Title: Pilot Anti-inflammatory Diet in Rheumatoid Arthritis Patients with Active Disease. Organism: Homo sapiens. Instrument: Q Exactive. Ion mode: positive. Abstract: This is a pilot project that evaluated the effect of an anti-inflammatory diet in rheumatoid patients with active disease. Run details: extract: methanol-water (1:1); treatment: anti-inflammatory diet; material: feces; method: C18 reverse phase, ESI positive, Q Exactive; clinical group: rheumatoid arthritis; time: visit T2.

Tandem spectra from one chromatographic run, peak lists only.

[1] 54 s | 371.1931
[371.1927, 1000 | 84.0812, 115 | 309.9382, 112 | 70.0657, 84 | 335.2336, 64 | 190.1150, 61 | 187.1086, 61 | 321.9804, 52 | 167.9360, 51 | 227.0196, 49 | 74.9953, 47 | 65.0754, 44]

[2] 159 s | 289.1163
[289.1160, 1000 | 86.0970, 129 | 84.0814, 127 | 120.0811, 114 | 98.0604, 71 | 129.1021, 63 | 164.0708, 53 | 144.0486, 50 | 70.0658, 47 | 214.0868, 39]

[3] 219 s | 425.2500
[425.2497, 1000 | 83.0862, 109 | 301.1878, 67 | 84.0814, 66 | 126.0915, 59 | 107.0496, 48 | 312.2126, 44 | 80.9972, 40 | 66.0635, 38]

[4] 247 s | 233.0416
[233.0409, 1000 | 145.1013, 138 | 107.0860, 88 | 173.1338, 85 | 121.1016, 80 | 226.9646, 71]

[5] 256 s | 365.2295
[365.2296, 1000 | 307.2715, 148 | 262.2138, 98 | 348.2906, 76 | 95.0865, 71 | 197.8253, 70 | 121.1628, 69 | 129.0703, 67]

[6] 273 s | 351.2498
[351.2501, 1000 | 74.0607, 145 | 81.0009, 62 | 265.3253, 52 | 81.0704, 51 | 155.0865, 49 | 246.0386, 48 | 159.1171, 46]

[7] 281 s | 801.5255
[411.2504, 1000 | 413.2657, 918 | 412.2535, 107]

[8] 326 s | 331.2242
[331.2243, 1000 | 76.0400, 222]

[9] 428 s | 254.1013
[195.0130, 1000 | 254.1005, 675 | 138.1448, 233 | 174.9272, 226]

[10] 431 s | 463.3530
[463.3592, 1000 | 310.1270, 105 | 403.2846, 85 | 296.8485, 55 | 176.2143, 49]

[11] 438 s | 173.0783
[173.0791, 1000 | 87.0195, 131 | 149.9411, 79 | 130.0251, 75 | 131.0649, 34]
